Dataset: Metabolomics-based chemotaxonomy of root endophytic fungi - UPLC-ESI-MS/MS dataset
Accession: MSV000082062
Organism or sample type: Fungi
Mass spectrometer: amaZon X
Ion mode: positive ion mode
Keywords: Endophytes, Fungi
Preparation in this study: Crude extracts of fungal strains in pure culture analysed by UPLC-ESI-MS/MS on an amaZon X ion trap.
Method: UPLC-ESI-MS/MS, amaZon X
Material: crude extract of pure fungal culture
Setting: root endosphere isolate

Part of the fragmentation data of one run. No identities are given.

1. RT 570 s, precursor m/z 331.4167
187.142=64; 189.153=125; 191.131=72; 203.114=41; 221.110=66; 267.160=49; 277.181=88; 295.165=586; 296.164=166; 313.181=1000; 314.161=195

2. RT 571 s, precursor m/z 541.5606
485.059=232; 485.979=46; 498.040=83; 499.026=1000; 499.990=286; 513.011=801; 514.012=308; 515.013=57; 523.002=97; 525.965=127

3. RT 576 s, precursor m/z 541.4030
485.027=280; 486.005=87; 497.011=58; 498.013=80; 498.982=1000; 499.990=268; 501.081=42; 513.010=978; 513.987=216; 514.989=62; 523.005=292; 524.011=182; 525.037=76; 525.937=112

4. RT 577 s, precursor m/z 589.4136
543.003=50; 557.006=176; 558.003=57; 571.065=1000; 572.041=303; 573.093=93

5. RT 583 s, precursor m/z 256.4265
102.064=630; 123.021=211; 130.115=915; 134.924=50; 149.178=531; 156.022=418; 167.050=627; 169.084=449; 193.959=278; 195.115=107; 197.143=43; 212.959=304; 213.770=122; 219.185=994; 221.021=595; 230.834=557; 238.104=573; 239.053=1000

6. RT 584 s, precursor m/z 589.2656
543.070=52; 557.059=107; 569.250=90; 570.049=249; 571.099=1000; 571.316=343; 572.090=361; 572.441=89; 573.037=102

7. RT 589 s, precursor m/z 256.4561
111.053=172; 129.991=295; 142.991=134; 144.112=426; 146.959=288; 158.208=72; 159.052=520; 163.021=191; 164.928=126; 177.147=578; 179.022=184; 194.964=259; 195.113=69; 199.076=668; 213.115=165; 215.116=180; 218.992=292; 227.053=84; 233.834=203; 236.994=1000; 238.115=142; 239.021=354; 240.084=236; 254.834=168

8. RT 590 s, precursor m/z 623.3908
369.118=667; 370.133=185; 376.117=163; 423.136=1000; 424.088=201; 441.173=79; 442.215=153; 459.053=45; 471.147=49; 477.163=463; 478.131=76; 485.179=85; 494.928=65; 495.186=561; 496.158=61; 496.364=40; 497.148=50; 545.847=48; 551.160=797; 552.156=85; 553.178=43; 569.201=597; 570.200=242; 571.166=102; 577.022=40; 587.116=53; 588.988=104; 604.929=98; 607.128=47; 611.709=121

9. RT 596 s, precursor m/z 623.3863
274.998=958; 276.051=675; 323.159=165; 351.126=143; 369.159=375; 423.126=995; 468.994=179; 484.956=248; 495.198=445; 496.130=143; 496.976=412; 504.140=147; 505.261=183; 551.178=615; 552.245=189; 561.105=150; 562.242=147; 563.403=151; 569.237=631; 570.153=354; 570.338=139; 577.024=144; 578.963=167; 580.149=175; 586.998=170; 587.172=139; 589.076=562; 601.316=272; 601.835=141; 602.484=244; 604.117=638; 605.188=1000; 605.870=271; 606.116=245; 607.172=244; 621.347=486

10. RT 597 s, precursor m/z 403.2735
311.247=553; 312.242=214; 323.269=88; 329.241=872; 330.276=174; 341.288=223; 342.239=69; 359.240=1000; 360.242=150

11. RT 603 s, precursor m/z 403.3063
245.131=67; 282.310=41; 283.166=45; 311.220=696; 312.238=114; 323.234=58; 329.293=1000; 330.228=86; 341.238=108; 359.232=987; 360.213=66; 367.212=65; 371.200=68; 381.966=44; 383.163=101; 384.109=146; 385.213=194; 401.181=111

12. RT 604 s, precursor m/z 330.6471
121.104=54; 147.125=47; 159.116=51; 161.116=65; 187.116=77; 189.154=88; 201.148=174; 203.079=141; 221.044=63; 223.108=49; 225.099=40; 253.134=46; 267.163=85; 275.157=48; 277.200=109; 285.180=43; 293.164=48; 295.148=415; 311.201=318; 312.217=74; 313.170=1000

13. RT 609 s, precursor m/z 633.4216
203.158=304; 367.061=110; 369.081=288; 370.048=64; 377.040=44; 387.061=250; 388.085=42; 395.035=883; 396.015=179; 413.046=472; 414.000=86; 431.002=61; 535.184=99; 536.150=58; 551.142=51; 553.196=126; 554.177=78; 579.090=110; 580.162=59; 597.141=255; 598.153=54; 613.129=67; 615.146=1000; 616.177=316

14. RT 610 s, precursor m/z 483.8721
150.014=66; 153.065=68; 154.060=275; 180.102=107; 195.982=247; 198.084=902; 198.948=66; 210.048=646; 211.117=91; 230.981=62; 256.986=533; 285.055=50; 286.039=353; 287.009=1000; 287.983=129; 288.947=43; 369.071=65; 371.226=53; 440.122=145; 441.038=53; 442.128=71; 464.151=50; 465.175=106; 466.046=173; 467.143=110

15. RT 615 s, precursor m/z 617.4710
191.165=47; 201.121=111; 203.163=211; 204.187=49; 323.047=42; 341.024=45; 385.033=121; 395.044=40; 397.017=87; 409.039=76; 411.118=59; 413.055=105; 489.114=43; 535.212=76; 541.139=134; 553.262=49; 563.157=129; 571.208=46; 581.160=322; 582.186=151; 599.127=1000; 600.158=273; 601.173=80

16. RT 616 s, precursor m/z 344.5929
102.114=566; 103.077=55; 120.115=1000; 187.089=57; 201.225=45; 257.053=48; 268.197=48; 283.201=48; 300.205=985; 301.266=188; 311.071=71; 312.147=41; 325.111=104; 327.116=40

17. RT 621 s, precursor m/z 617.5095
201.205=94; 203.127=169; 272.988=67; 287.034=78; 291.152=48; 309.187=77; 311.190=56; 327.125=52; 365.022=42; 385.065=102; 386.093=49; 397.094=53; 409.080=52; 411.034=50; 413.037=99; 414.121=51; 491.049=51; 499.230=45; 541.228=51; 553.197=44; 561.029=44; 563.195=105; 564.130=52; 570.348=189; 571.428=87; 580.182=61; 581.133=394; 582.125=127; 583.136=139; 597.162=102; 598.164=227; 598.461=95; 599.169=1000; 600.271=628; 600.922=42; 601.274=236

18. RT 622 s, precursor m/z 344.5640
102.076=353; 120.135=1000; 171.148=83; 190.167=105; 197.007=107; 204.116=79; 205.241=89; 215.022=159; 251.112=130; 253.111=100; 255.068=105; 259.178=98; 265.094=198; 281.166=104; 283.060=83; 283.234=111; 284.129=103; 286.966=95; 292.237=82; 293.189=245; 295.116=86; 297.068=193; 298.302=339; 299.145=186; 300.343=999; 301.208=95; 310.272=93; 311.103=275; 313.168=120; 317.013=98; 324.957=176; 325.178=256; 326.272=344; 327.217=159; 328.140=182; 333.172=140

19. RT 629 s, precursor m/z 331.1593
187.046=42; 189.135=171; 191.090=57; 221.071=76; 223.124=44; 239.088=49; 253.138=42; 277.204=78; 285.284=54; 295.177=444; 296.219=114; 311.204=92; 312.191=118; 313.143=1000; 314.180=152

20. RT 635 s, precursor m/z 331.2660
109.093=48; 147.160=44; 161.118=55; 187.123=122; 189.160=149; 191.128=135; 199.104=57; 201.140=66; 203.114=51; 211.054=53; 213.046=47; 221.065=87; 223.077=75; 237.207=42; 239.157=63; 253.097=48; 257.161=68; 267.166=46; 275.078=53; 277.111=99; 295.131=584; 296.266=113; 311.171=165; 312.162=51; 313.153=1000; 314.159=58

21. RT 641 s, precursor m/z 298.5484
119.021=132; 122.958=215; 133.022=293; 156.896=108; 180.022=350; 217.987=45; 236.975=56; 243.147=183; 254.246=349; 275.022=204; 279.263=1000; 279.963=253

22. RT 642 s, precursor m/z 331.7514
189.199=101; 191.171=56; 201.113=83; 203.136=77; 240.255=1000; 241.241=53; 277.179=59; 295.156=377; 296.147=70; 313.145=612; 314.187=137

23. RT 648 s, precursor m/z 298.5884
159.153=58; 163.079=48; 181.106=64; 186.183=55; 217.928=61; 243.297=47; 245.116=58; 255.256=52; 261.075=72; 261.254=87; 269.312=61; 270.090=81; 279.174=1000; 280.051=102; 295.710=40

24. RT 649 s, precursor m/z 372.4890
116.104=892; 117.012=71; 162.989=45; 184.112=44; 264.209=55; 265.191=49; 282.265=510; 283.207=970; 284.257=54; 300.204=1000; 301.288=233; 310.248=360; 331.303=82; 335.258=48; 336.086=47; 336.302=93; 346.148=68; 354.331=500; 355.262=159; 356.241=80

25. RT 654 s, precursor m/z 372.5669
116.093=612; 147.022=44; 175.147=44; 184.116=51; 188.839=86; 209.022=66; 212.972=62; 226.996=58; 233.060=68; 252.241=46; 254.294=70; 259.022=76; 268.067=54; 269.178=47; 282.251=472; 283.293=1000; 284.234=334; 290.084=48; 300.267=956; 301.280=82; 310.272=341; 311.147=123; 313.164=78; 328.983=42; 335.267=159; 336.246=72; 337.250=56; 346.272=58; 352.179=80; 353.238=521; 354.208=711; 355.156=145; 355.870=43; 361.366=48; 367.710=45

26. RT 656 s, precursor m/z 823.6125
298.294=200; 423.133=127; 429.319=85; 471.051=112; 477.231=128; 495.273=144; 515.120=90; 567.397=164; 569.132=193; 569.323=75; 570.318=112; 623.225=510; 624.190=137; 631.142=95; 677.247=153; 678.320=110; 693.231=113; 695.349=102; 709.128=77; 751.262=171; 752.296=114; 757.078=78; 758.118=83; 767.138=182; 769.355=171; 785.141=1000; 786.144=371; 787.106=222; 788.183=114; 789.074=87; 790.977=92; 803.135=637; 803.573=191; 804.207=339; 805.141=446; 806.142=188

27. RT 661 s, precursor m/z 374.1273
144.069=45; 170.067=68; 175.140=205; 177.152=74; 184.088=42; 200.060=51; 205.176=44; 346.223=245; 347.220=96; 356.170=1000; 357.178=253

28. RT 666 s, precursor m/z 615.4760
201.140=247; 286.993=59; 365.087=80; 393.123=166; 394.067=46; 421.026=377; 422.075=59; 423.072=52; 435.069=155; 435.987=52; 438.915=43; 441.126=103; 441.977=46; 453.043=1000; 454.010=269; 479.074=611; 480.043=212; 507.033=74; 508.169=45; 515.098=70; 517.036=61; 519.215=52; 521.093=42; 532.999=111; 535.081=48; 543.087=47; 551.091=41; 561.103=61; 569.144=44; 573.152=102; 579.111=278; 580.088=88; 597.133=853; 598.090=394

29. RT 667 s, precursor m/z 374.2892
144.111=43; 170.003=64; 175.138=162; 177.062=48; 184.063=102; 200.075=108; 223.105=46; 231.130=46; 249.047=134; 251.153=92; 346.210=422; 347.228=59; 356.179=1000; 357.127=232

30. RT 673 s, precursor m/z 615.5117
273.081=62; 320.977=46; 395.022=100; 397.075=51; 407.041=44; 420.978=99; 423.048=55; 435.077=165; 441.066=46; 453.054=539; 454.105=134; 467.092=48; 479.071=340; 480.068=57; 481.160=62; 487.125=46; 507.059=53; 513.138=47; 515.022=59; 533.080=46; 534.740=44; 538.328=45; 541.116=55; 559.091=45; 561.020=97; 571.160=89; 573.128=49; 579.135=258; 579.311=56; 580.190=124; 581.126=99; 596.429=89; 597.151=1000; 598.156=263; 598.535=57; 599.177=248

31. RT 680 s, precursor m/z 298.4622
132.990=237; 147.053=324; 150.178=335; 159.096=323; 180.022=286; 183.147=759; 185.022=497; 186.157=257; 187.116=394; 197.187=612; 203.959=224; 216.991=187; 221.114=1000; 228.209=323; 228.928=238; 236.170=189; 243.084=210; 255.022=403; 256.209=269; 268.177=614; 278.220=363; 278.803=405; 279.133=587; 279.257=264; 282.966=183; 284.816=504

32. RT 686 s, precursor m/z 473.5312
176.991=195; 201.116=284; 254.991=180; 270.116=253; 297.179=336; 305.084=483; 307.058=375; 311.148=216; 326.272=428; 338.084=288; 347.022=231; 356.869=373; 374.126=573; 382.241=212; 390.031=200; 410.679=335; 414.022=208; 429.184=246; 430.209=220; 431.234=236; 432.018=355; 436.116=269; 436.339=378; 439.175=333; 449.373=358; 453.303=575; 454.088=585; 454.870=228; 455.239=850; 456.307=1000; 457.256=182; 463.366=371; 463.903=267; 464.160=915; 464.742=198; 465.118=252

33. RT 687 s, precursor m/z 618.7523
201.096=276; 203.150=459; 219.062=91; 265.090=76; 273.069=133; 283.209=86; 293.140=110; 295.135=133; 311.174=161; 313.217=276; 329.178=190; 331.100=157; 336.981=78; 345.095=107; 353.062=85; 365.018=110; 379.243=81; 381.039=78; 396.963=193; 411.091=113; 414.983=77; 517.163=124; 541.164=106; 563.071=168; 565.167=312; 566.148=133; 581.078=270; 582.109=146; 583.203=714; 584.173=146; 591.097=109; 599.135=1000; 600.143=469; 601.181=981; 602.127=332; 610.991=84

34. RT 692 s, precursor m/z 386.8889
121.095=81; 135.145=53; 137.171=47; 149.129=313; 159.127=54; 163.169=228; 175.141=70; 177.179=120; 181.079=163; 189.153=84; 217.110=67; 227.186=54; 255.211=54; 281.221=58; 283.222=115; 285.281=144; 297.218=75; 299.243=118; 309.238=172; 313.155=108; 323.270=333; 324.279=76; 325.218=133; 327.200=55; 333.273=67; 339.284=58; 341.231=548; 342.257=86; 343.248=81; 351.255=355; 352.261=77; 359.235=448; 360.297=87; 367.220=99; 369.226=1000; 370.253=220

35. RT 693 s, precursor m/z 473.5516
215.045=125; 282.921=155; 289.207=118; 311.213=138; 315.103=155; 365.235=109; 373.680=289; 387.182=107; 389.997=116; 407.917=107; 411.295=172; 412.764=104; 424.836=181; 427.161=122; 427.395=120; 429.282=128; 431.212=124; 432.169=141; 436.272=144; 437.135=198; 437.425=259; 438.367=113; 439.233=149; 441.336=199; 450.550=132; 451.743=110; 454.382=478; 455.324=1000; 456.341=209; 457.309=324; 460.213=148; 462.033=213; 463.054=123; 464.225=427; 464.795=153; 465.112=142

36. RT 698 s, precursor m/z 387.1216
121.045=60; 137.121=49; 145.156=58; 149.118=223; 163.136=187; 177.100=95; 181.086=158; 189.079=97; 243.195=52; 255.193=56; 257.223=60; 267.187=70; 273.115=46; 283.229=102; 285.175=99; 291.169=50; 297.254=71; 299.259=86; 309.210=118; 323.233=290; 324.296=96; 325.242=155; 327.234=75; 333.183=81; 339.265=62; 341.218=424; 342.179=110; 343.329=47; 351.211=219; 352.237=71; 359.273=378; 360.278=70; 367.192=149; 369.215=1000; 370.225=252; 385.272=52

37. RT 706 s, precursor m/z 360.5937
268.285=1000; 269.304=180; 341.171=41; 341.364=49

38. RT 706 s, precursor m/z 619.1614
203.102=47; 326.971=43; 350.962=54; 367.032=122; 397.014=245; 398.047=112; 409.046=243; 410.006=70; 437.181=128; 473.152=43; 489.001=41; 553.217=273; 554.153=73; 555.164=48; 563.186=45; 571.103=192; 572.180=49; 581.113=288; 582.204=271; 583.208=65; 599.149=1000; 600.162=400; 600.995=116; 601.295=85; 602.106=44

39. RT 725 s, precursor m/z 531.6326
243.084=257; 287.209=40; 315.928=186; 334.959=95; 335.213=174; 349.104=1000; 443.273=324; 469.521=217; 472.145=89; 484.959=62; 486.179=215; 487.425=779; 488.458=289; 513.116=154; 513.306=243

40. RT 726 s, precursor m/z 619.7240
272.959=239; 331.903=238; 332.109=456; 345.178=268; 397.241=303; 399.151=250; 437.171=422; 449.241=438; 463.303=276; 490.134=357; 506.365=431; 519.201=619; 522.054=268; 524.854=291; 542.241=356; 547.055=358; 550.960=303; 557.331=240; 558.511=250; 561.053=453; 569.178=253; 574.177=367; 575.331=424; 582.306=277; 583.299=373; 588.334=323; 591.209=258; 596.741=241; 600.177=369; 601.249=1000; 602.239=230; 602.540=601; 603.163=879; 603.382=334; 609.491=236; 609.849=544
